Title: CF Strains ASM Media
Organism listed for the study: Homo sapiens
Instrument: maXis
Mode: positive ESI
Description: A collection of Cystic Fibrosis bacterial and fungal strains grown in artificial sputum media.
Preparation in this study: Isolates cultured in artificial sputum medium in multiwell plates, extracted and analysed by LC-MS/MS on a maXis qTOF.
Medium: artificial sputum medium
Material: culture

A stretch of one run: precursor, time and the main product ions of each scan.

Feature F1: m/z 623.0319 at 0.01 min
m/z: 540.006 623.032 477.991 393.971 558.014 475.996 455.987 541.009 415.972 351.960 413.978 349.965 457.980 287.944 391.978 289.941 274.933 329.956 290.004 125.993 226.976 395.970 204.970 496.012 291.939 559.011 331.953 352.938 311.946 393.026 248.978 621.478 486.197 373.965 268.984 353.963
Abund: 999 726 584 265 246 239 224 157 138 125 98 94 89 86 73 73 72 66 58 58 55 55 54 54 54 53 51 51 50 47 46 46 46 44 44 43

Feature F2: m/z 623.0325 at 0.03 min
m/z: 540.006 623.032 477.992 558.014 331.951 393.971 475.997 455.985 415.972 351.960 289.942 267.941 541.005 291.944 329.957 247.927 478.985 559.018 413.974 476.994 395.966 373.966 414.969 620.908 457.988 602.021 540.095 230.928 492.000 309.953 328.002 416.953 477.931 269.973 290.017 456.990
Abund: 999 633 295 256 159 154 148 142 136 87 77 66 66 61 61 57 56 54 48 44 42 41 41 41 40 40 38 37 36 33 33 33 33 32 32 32

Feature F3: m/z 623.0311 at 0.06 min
m/z: 540.005 623.030 477.990 558.016 475.992 455.988 413.978 393.973 540.070 351.960 415.970 541.008 331.958 125.991 456.997 287.946 333.951 289.945 290.931 269.934 456.036 416.961 354.938 290.003 411.968 210.927 540.120 476.040 394.029 270.921 519.996 336.956 394.969 246.928 457.979 542.013
Abund: 999 940 443 286 241 239 200 184 159 155 152 134 125 116 90 70 68 65 64 62 58 56 53 52 51 49 49 48 47 46 46 46 45 44 44 44

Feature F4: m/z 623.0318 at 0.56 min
m/z: 623.031 540.006 477.990 558.016 393.971 415.972 475.996 413.977 455.984 351.955 125.990 331.952 559.008 353.953 456.983 309.952 541.010 333.948 158.965 395.968 289.941 411.982 227.987 478.991 269.930 394.013 352.940 371.968 457.986 290.925 329.954 414.960 373.955 435.984 246.920 247.930
Abund: 999 972 365 272 185 151 147 145 140 126 125 82 79 79 77 73 66 66 60 58 56 55 54 53 53 51 50 50 49 48 48 48 45 43 42 42

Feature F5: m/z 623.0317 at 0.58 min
m/z: 623.032 540.005 477.991 558.018 455.989 475.992 415.967 393.971 168.004 289.940 413.979 541.011 351.956 478.988 457.992 349.965 394.962 331.955 270.980 208.964 414.952 332.957 125.991 391.973 292.923 352.951 496.988 309.950 558.574 373.964 287.948 311.949 559.026 85.032 371.962 395.968
Abund: 999 979 408 346 243 150 142 138 137 134 131 123 104 100 98 98 88 84 77 77 75 75 67 66 63 62 61 60 59 58 57 55 54 53 53 53

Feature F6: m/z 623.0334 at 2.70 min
m/z: 623.030 540.006 477.987 558.015 415.978 455.987 413.974 541.009 393.969 478.991 331.954 475.992 247.929 329.954 267.940 351.959 289.947 290.927 395.976 456.983 248.977 336.949 291.935 354.938 457.984 224.983 496.016 207.950 353.952 417.962 478.057 265.961 241.248 620.930 534.471 375.797
Abund: 999 940 332 330 291 284 216 198 186 160 112 100 98 96 94 84 79 78 75 74 74 74 71 65 64 63 62 61 57 57 57 56 55 54 52 52

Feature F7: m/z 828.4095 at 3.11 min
m/z: 488.199 341.220 489.200 456.050 242.064 243.139 373.138 209.125 462.799 241.090 587.259 374.172 828.415 326.242 357.121 285.274 312.158 383.399 598.263 326.217 354.186 470.194 747.030 488.276 259.101 300.948 396.268 453.155 471.214 299.071 341.155 422.268 416.958 433.501 604.811 242.149
Abund: 999 227 204 177 163 146 142 131 129 127 125 123 123 121 121 119 119 119 119 117 117 113 113 111 106 106 106 106 106 102 102 102 100 98 98 96

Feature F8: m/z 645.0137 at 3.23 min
m/z: 645.018 611.388 226.117 355.164 554.963 116.077 490.771 326.174 643.403 402.091 515.137 531.273 258.161 306.908 276.053 320.067 473.266 459.827 481.130 211.092 454.841 460.906 260.915 274.019 401.429 405.886 599.183 580.941 611.346 357.170 375.173 448.773 518.091 419.845 596.214 486.868
Abund: 999 849 821 780 780 739 712 698 684 671 671 671 657 657 643 643 616 602 602 589 575 575 561 547 547 547 547 534 534 520 520 520 520 479 479 465

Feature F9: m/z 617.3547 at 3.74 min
m/z: 540.005 518.305 229.975 418.913 262.059 185.948 247.926 441.769 300.365 228.115 540.116 310.205 515.087 576.694 116.074 260.164 453.291 477.990 245.126 101.992 277.117 404.230 405.218 485.089 123.117 285.126 420.819 172.984 281.896 331.958 475.989 166.161 417.884 431.191 488.185 413.979
Abund: 999 470 422 401 390 385 379 379 374 337 337 331 320 320 315 315 310 305 299 283 283 283 283 283 272 272 272 262 262 262 262 256 256 256 256 251

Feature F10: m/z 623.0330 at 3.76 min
m/z: 623.031 540.006 477.992 393.970 558.018 475.996 415.973 413.975 455.983 331.953 351.960 352.934 559.015 353.951 268.978 541.011 541.053 289.938 478.980 478.040 208.995 267.936 274.934 246.157 391.972 430.004 389.186 614.732 167.843 288.986 620.954 203.080 621.058 215.096 311.372 355.058
Abund: 999 731 360 329 284 193 181 169 169 138 129 116 107 89 84 82 80 78 78 73 71 64 64 62 62 60 60 60 59 58 58 57 56 55 55 55

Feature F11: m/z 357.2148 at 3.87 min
m/z: 261.022 355.065 216.123 274.097 202.109 153.002 273.086 199.184 109.029 123.119 257.098 324.220 159.064 245.096 245.148 184.126 217.120 202.143 146.053 258.102 226.129 154.998 267.103 173.078 184.174 228.139 81.083 141.066 176.093 203.113 146.029 151.994 213.043 272.891 263.019 257.041
Abund: 999 523 515 416 393 319 300 246 236 217 209 205 203 190 180 176 157 155 153 143 141 139 139 134 134 134 132 132 132 132 130 130 130 130 128 126

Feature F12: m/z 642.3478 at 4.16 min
m/z: 415.212 255.132 546.984 493.270 277.117 344.172 464.832 552.207 301.158 315.136 406.054 199.186 300.196 436.225 544.258 568.261 203.102 216.129 391.204 398.142 494.914 278.121 349.172 418.189 490.128 465.780 599.217 599.334 391.424 510.181 300.157 528.258 401.190 602.999 201.085 552.035
Abund: 999 983 952 937 905 874 874 874 812 812 812 796 796 796 796 796 780 780 780 749 749 734 734 734 734 702 702 702 671 671 640 624 609 609 593 593

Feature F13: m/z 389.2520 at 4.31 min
m/z: 389.250 149.021 202.108 85.087 102.110 326.206 120.053 183.050 324.216 146.024 118.884 272.868 131.001 341.195 205.132 300.141 331.936 133.086 306.177 345.113 183.179 299.116 387.240 226.835 205.036 301.935 351.181 67.037 216.115 241.036 243.051 307.776 308.153 242.141 244.118 266.039
Abund: 999 297 175 133 125 125 120 118 118 112 110 108 105 105 103 103 103 95 95 95 93 93 93 90 88 86 86 84 84 82 82 82 82 80 80 80

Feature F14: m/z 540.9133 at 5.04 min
m/z: 354.944 352.949 379.031 381.031 210.069 153.001 355.952 380.031 382.030 540.910 353.953 538.919 143.097 383.041 223.055 233.075 271.111 353.013 274.029 227.093 283.926 447.019 232.920 121.028 356.945 500.302 461.948 299.109 197.163 202.120 346.840 352.143 110.853 198.906 209.055 381.172
Abund: 999 759 759 560 417 395 384 384 331 314 168 168 161 148 140 140 140 137 135 133 133 133 131 129 129 129 126 124 122 122 122 120 116 116 111 111

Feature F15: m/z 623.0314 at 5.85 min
m/z: 623.032 540.005 558.015 455.986 477.990 315.151 475.994 393.968 289.943 351.960 413.983 331.955 541.005 415.968 333.170 331.134 373.956 290.016 250.294 621.420 127.990 559.015 608.807 248.982 324.972 350.016 227.989 162.063 245.973 271.010 619.721 188.011 243.008 269.939 414.986 477.005
Abund: 999 704 262 183 183 152 144 143 127 127 108 103 86 80 70 67 63 61 59 58 57 57 57 55 54 52 52 50 50 50 50 49 48 48 48 48

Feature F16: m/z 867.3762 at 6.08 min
m/z: 453.167 454.173 437.193 455.167 438.198 449.309 456.180 454.271 751.057 230.107 742.951 675.035 391.739 247.125 293.706 807.047 371.210 452.246 569.978 171.828 457.155 414.227 120.075 605.546 102.058 161.098 284.794 453.697 439.057 598.921 432.877 455.271 135.082 403.951 249.211 415.209
Abund: 999 317 220 81 68 34 33 32 30 30 30 29 27 27 27 27 26 26 26 26 25 25 24 24 23 23 23 23 22 22 22 21 21 21 20 20

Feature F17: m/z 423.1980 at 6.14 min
m/z: 423.196 243.045 191.937 123.117 208.150 252.978 184.076 368.988 122.028 356.923 155.085 224.947 307.027 345.235 414.659 212.127 114.963 168.137 323.004 278.986 155.038 279.066 117.025 306.926 285.233 324.009 406.134 271.078 320.998 295.138 130.999 289.138 244.227 308.020 161.131 309.197
Abund: 999 102 98 94 88 83 80 80 76 75 73 73 72 72 72 71 65 65 64 62 61 61 58 58 57 56 54 53 53 52 50 50 49 49 47 46

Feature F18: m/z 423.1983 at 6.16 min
m/z: 423.200 289.006 173.096 202.115 227.065 154.044 162.000 307.011 124.109 151.093 219.176 138.968 251.185 289.936 365.107 124.127 308.013 163.107 204.169 290.007 139.036 86.062 192.927 219.939 330.926 167.071 337.142 341.952 387.176 123.121 274.941 335.203 135.082 188.949 245.197 366.239
Abund: 999 123 92 89 88 79 76 72 70 70 69 68 68 68 68 66 66 65 63 63 62 61 61 61 61 59 59 59 54 53 52 50 49 49 49 49

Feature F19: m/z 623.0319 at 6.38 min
m/z: 540.004 623.031 558.017 475.996 477.988 541.004 331.946 455.989 289.946 413.975 287.944 393.976 391.972 415.972 488.540 338.112 208.960 291.944 438.282 285.953 310.009 353.950 617.332 395.964 417.003 359.994 457.974 476.994 552.264 553.068 549.315 191.957 246.916 186.976 571.650 331.668
Abund: 999 705 311 281 259 221 168 161 148 137 112 102 101 73 72 71 69 69 67 67 67 65 65 64 64 60 59 59 59 59 57 56 55 54 54 53

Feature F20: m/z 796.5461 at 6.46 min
m/z: 796.543 451.164 705.385 482.068 403.188 258.135 459.086 778.581 357.208 250.175 409.141 546.348 517.047 371.155 635.531 85.058 329.150 367.196 761.202 690.492 142.950 647.130 767.291 481.807 671.002 763.029 794.350 197.091 437.127 477.162 685.091 184.066 739.390 764.776 140.069 563.500
Abund: 999 264 260 241 230 215 211 211 207 204 204 204 200 196 192 188 185 185 185 177 170 170 170 166 166 166 166 162 162 162 162 158 158 147 143 143

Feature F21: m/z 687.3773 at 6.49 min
m/z: 409.190 335.155 353.164 317.136 410.196 413.263 595.331 596.349 317.307 540.250 336.153 366.168 409.922 137.065 175.019 136.052 684.265 109.052 417.259 320.253 624.073 648.021 327.015 605.331 630.975 333.982 408.137 203.043 203.088 354.149 410.243 449.229 337.163 404.271 413.192 509.203
Abund: 999 342 234 215 194 119 110 104 91 86 82 79 74 71 64 60 60 58 58 57 57 57 55 55 55 54 54 53 53 53 53 53 52 50 50 50

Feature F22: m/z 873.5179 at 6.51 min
m/z: 595.328 596.334 597.337 539.275 353.162 335.150 596.190 594.643 410.195 613.333 357.133 594.570 635.191 373.220 412.384 536.307 452.166 591.167 593.979 312.734 540.269 317.141 435.370 593.088 598.372 712.377 599.340 315.182 546.687 561.204 618.973 304.230 342.052 523.163 670.359 495.238
Abund: 999 421 133 95 81 66 58 48 47 47 45 45 43 42 42 42 42 41 41 40 40 39 39 39 39 39 39 38 37 36 34 33 33 33 33 33

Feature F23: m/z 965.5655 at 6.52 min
m/z: 409.190 410.191 595.335 596.328 162.096 411.203 877.490 529.298 342.865 371.149 197.247 633.244 157.097 323.169 273.950 322.830 540.287 371.678 387.134 409.137 595.448 714.347 617.298 678.262 877.219 688.644 687.221 467.223 613.078 308.216 340.135 411.078 564.936 164.931 437.183 597.336
Abund: 999 293 149 98 95 82 80 72 71 71 69 69 66 64 63 60 58 57 57 57 57 57 56 56 56 54 52 51 51 50 50 50 50 48 48 48

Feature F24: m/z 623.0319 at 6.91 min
m/z: 540.005 623.031 477.991 558.016 475.996 541.013 331.957 413.971 415.972 289.940 393.973 476.993 333.950 354.938 351.954 204.973 291.940 455.987 456.990 519.995 478.983 540.241 269.939 384.892 457.860 559.019 320.203 376.251 182.965 538.021 414.963 433.022 307.951 125.994 434.301 480.000
Abund: 999 964 381 280 270 214 207 170 159 153 133 123 109 105 104 97 88 84 82 81 78 78 77 75 75 75 74 74 71 71 70 70 68 66 66 66

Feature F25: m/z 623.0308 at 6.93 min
m/z: 623.030 540.008 477.989 558.016 541.011 415.979 455.989 393.971 292.932 329.950 475.992 413.970 457.983 333.946 351.961 206.969 354.935 353.958 254.923 290.928 125.990 221.280 394.972 331.950 412.013 374.019 384.003 497.008 322.165 185.983 285.250 297.674 330.955 456.980 496.004 202.129
Abund: 999 878 483 451 276 193 186 146 145 128 125 115 110 103 101 97 95 94 91 91 85 77 75 72 71 70 69 69 68 67 67 67 67 67 67 66

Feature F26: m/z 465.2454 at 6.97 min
m/z: 465.245 202.104 409.346 445.231 192.061 355.074 100.078 148.117 234.086 98.985 212.133 370.284 261.121 337.198 452.335 145.013 195.873 376.240 367.413 339.219 209.121 335.185 105.068 200.127 265.886 421.198 463.214 259.008 419.200 124.076 213.943 352.162 359.247 295.924 445.272 235.100
Abund: 999 44 40 40 39 39 37 37 37 36 36 35 34 34 33 32 32 31 31 30 29 29 27 27 26 26 25 25 24 23 23 22 22 22 22 21

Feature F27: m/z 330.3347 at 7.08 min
m/z: 314.211 286.217 287.213 271.197 230.151 270.187 296.329 102.093 108.044 106.088 258.149 286.296 63.995 211.098 149.057 151.096 286.265 246.176 273.769 184.079 245.173 256.174 244.169 317.321 158.057 202.101 312.328 257.172 160.073 315.219 200.854 146.111 299.185 190.961 285.059 184.989
Abund: 999 813 304 221 178 170 168 145 145 136 132 132 130 126 124 124 120 114 114 110 110 108 103 103 101 99 99 97 95 93 91 89 89 83 83 81

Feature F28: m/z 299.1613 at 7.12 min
m/z: 159.069 172.075 160.072 168.080 280.074 282.288 145.053 168.034 173.072 182.108 192.977 184.080 230.964 131.072 152.114 130.059 146.070 91.056 186.081 133.066 215.102 149.101 223.022 254.279 82.937 107.087 185.079 282.250 102.996 264.265 235.122 163.146 174.884
Abund: 999 803 668 559 418 396 380 369 364 353 348 326 326 320 320 304 304 288 288 277 277 271 271 266 261 255 233 201 195 195 190 168 130

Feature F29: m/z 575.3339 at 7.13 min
m/z: 299.160 300.163 317.161 260.157 149.023 180.110 365.199 283.026 315.154 318.182 486.324 193.046 306.912 362.173 290.102 573.351 321.242 349.102 509.293 284.251 319.222 351.245 133.073 373.884 302.377 230.146 297.184 565.517 267.172 283.149 172.986 228.972 337.231 537.025 246.935 302.281
Abund: 999 276 153 139 125 119 116 97 97 95 92 91 91 88 86 86 85 83 81 75 75 75 74 74 72 70 70 70 69 69 67 67 67 67 63 63

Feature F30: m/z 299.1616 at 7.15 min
m/z: 159.068 160.075 172.078 186.088 154.136 95.087 228.134 242.098 184.080 228.112 161.106 198.088 214.156 185.079 89.066 158.055 198.058 107.087 139.097 167.972 173.083 184.927 211.089 293.191 151.810 244.874 296.088 231.950
Abund: 999 631 595 489 460 439 439 404 397 390 383 383 383 376 354 340 340 290 290 269 248 248 248 241 198 198 177 163

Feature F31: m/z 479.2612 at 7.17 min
m/z: 479.261 123.117 263.129 349.251 286.837 238.103 260.158 271.236 130.997 340.179 235.183 309.159 140.065 346.148 184.952 313.023 338.089 301.258 305.212 324.167 406.211 185.044 327.177 222.231 319.222 446.364 257.153 356.003 391.173 350.139 288.260 336.012 353.013 467.004 327.864 117.068
Abund: 999 101 100 97 85 84 82 80 79 79 76 74 72 72 71 71 71 68 68 68 68 66 66 60 56 56 53 53 51 50 48 43 42 42 40 39

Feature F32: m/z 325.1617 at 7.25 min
m/z: 172.075 159.066 198.095 173.080 177.038 137.012 214.123 186.096 171.036 251.081 126.866 184.082 165.071 151.024 97.101 121.013 143.085 140.027 153.004 160.076 224.107 256.165 204.098 226.120 270.182 284.200 185.079 187.150 171.012 252.134 253.025 225.114 138.844 164.981 199.095 173.109
Abund: 999 705 656 498 336 326 300 284 260 237 231 214 211 204 201 201 201 191 191 188 185 185 181 178 178 175 168 168 165 165 165 162 158 155 155 145

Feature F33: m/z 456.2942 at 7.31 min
m/z: 238.145 266.139 239.147 354.231 200.127 284.147 99.044 340.215 127.041 324.063 109.032 154.086 204.977 261.037 182.077 358.280 124.078 178.999 371.256 192.064 437.081 110.032 163.113 169.033 418.144 234.074 163.835 165.073 368.335 385.009 181.106 217.066 224.131 189.127 233.069 200.091
Abund: 999 367 281 204 200 200 193 180 168 168 142 142 142 138 133 133 131 125 125 122 122 118 118 118 118 116 114 114 112 112 110 110 105 103 103 101

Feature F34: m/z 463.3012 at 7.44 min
m/z: 463.302 123.080 337.165 397.191 131.003 417.429 155.087 232.135 279.183 211.095 127.037 156.999 442.965 273.184 391.357 336.877 345.232 457.244 174.102 188.060 199.088 218.163 291.200 311.274 388.817 277.031 278.937 140.071 200.102 347.137 215.085 294.186 257.111 443.312 210.137 323.259
Abund: 999 156 148 146 133 131 127 123 119 117 114 112 112 108 106 102 102 102 100 100 98 98 98 98 98 96 96 94 94 94 92 92 90 90 87 87

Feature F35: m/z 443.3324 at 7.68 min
m/z: 165.088 443.332 340.323 181.122 283.263 102.091 208.128 284.266 340.358 84.082 298.209 144.958 224.131 162.127 346.259 88.078 143.849 182.119 356.247 281.266 440.391 197.074 339.212 136.047 165.114 178.120 218.119 221.120 283.297 236.132 337.231 139.074 151.078 211.092 361.259 166.094
Abund: 999 490 320 232 193 159 159 151 114 110 104 102 102 101 99 96 96 96 94 91 91 89 89 88 86 84 84 84 80 78 78 76 76 76 75 73

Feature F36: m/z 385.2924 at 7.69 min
m/z: 385.292 327.080 283.153 276.172 219.171 153.071 181.044 229.110 92.058 203.139 324.327 348.282 328.083 215.023 233.036 184.206 251.046 82.945 369.130 107.085 190.118 188.802 312.285 153.054 171.065 253.054 135.094 378.159 101.061 213.874 237.104 208.131 370.127 382.027 296.205 214.820
Abund: 999 102 94 82 81 80 76 76 75 73 72 72 71 67 67 66 64 63 63 62 61 55 55 54 54 54 52 52 49 49 46 45 45 43 31 30

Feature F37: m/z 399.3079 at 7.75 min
m/z: 399.308 228.981 173.060 222.142 113.001 134.056 295.186 109.100 143.088 268.301 339.212 173.138 322.048 139.046 161.101 371.172 113.058 207.108 107.085 115.961 213.955 279.087 119.088 105.034 152.993 264.260 151.069 104.073 284.238 120.079 123.078 124.079 269.948 161.073 279.180 277.161
Abund: 999 146 142 142 135 135 133 129 125 125 125 123 121 119 119 119 114 114 110 110 110 110 106 104 104 104 102 99 99 97 97 97 97 95 95 93

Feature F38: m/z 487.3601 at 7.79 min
m/z: 487.360 228.121 127.036 283.273 324.245 376.178 202.106 229.127 408.337 340.322 209.078 459.286 291.787 343.218 359.131 137.095 300.283 179.073 334.360 120.053 270.251 119.086 135.115 358.159 172.057 327.184 124.107 163.115 315.193 328.141 366.191 237.147 450.227 453.320 472.441 210.120
Abund: 999 104 90 86 86 85 83 78 75 73 72 72 71 71 71 69 69 67 65 64 62 61 61 61 60 60 57 55 55 55 51 50 49 49 47 44

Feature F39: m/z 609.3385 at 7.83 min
m/z: 609.338 312.161 429.022 504.245 101.063 349.284 235.134 86.121 283.169 376.221 279.229 142.947 139.071 347.233 363.222 477.114 339.248 93.068 607.493 165.089 350.102 606.504 177.163 345.195 467.377 167.141 271.144 314.135 313.276 297.232 179.134 240.828 361.224 371.160 379.358 491.370
Abund: 999 186 149 149 145 132 128 126 126 124 122 120 116 114 114 111 107 105 105 103 103 103 101 99 99 97 95 95 93 91 89 89 89 89 87 87

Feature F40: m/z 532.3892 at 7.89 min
m/z: 532.391 117.090 108.086 290.209 335.227 137.107 223.182 204.155 158.120 419.206 166.155 174.120 366.198 484.388 175.133 175.153 275.861 195.148 234.178 251.188 377.274 261.204 265.170 452.301 101.057 215.175 235.170 258.167 473.240 173.122 213.836 358.366 410.280 280.080 311.252 367.276
Abund: 999 517 377 333 321 222 219 199 196 196 187 187 184 184 181 181 181 172 172 172 172 169 169 169 167 167 167 164 164 161 161 161 161 158 158 158
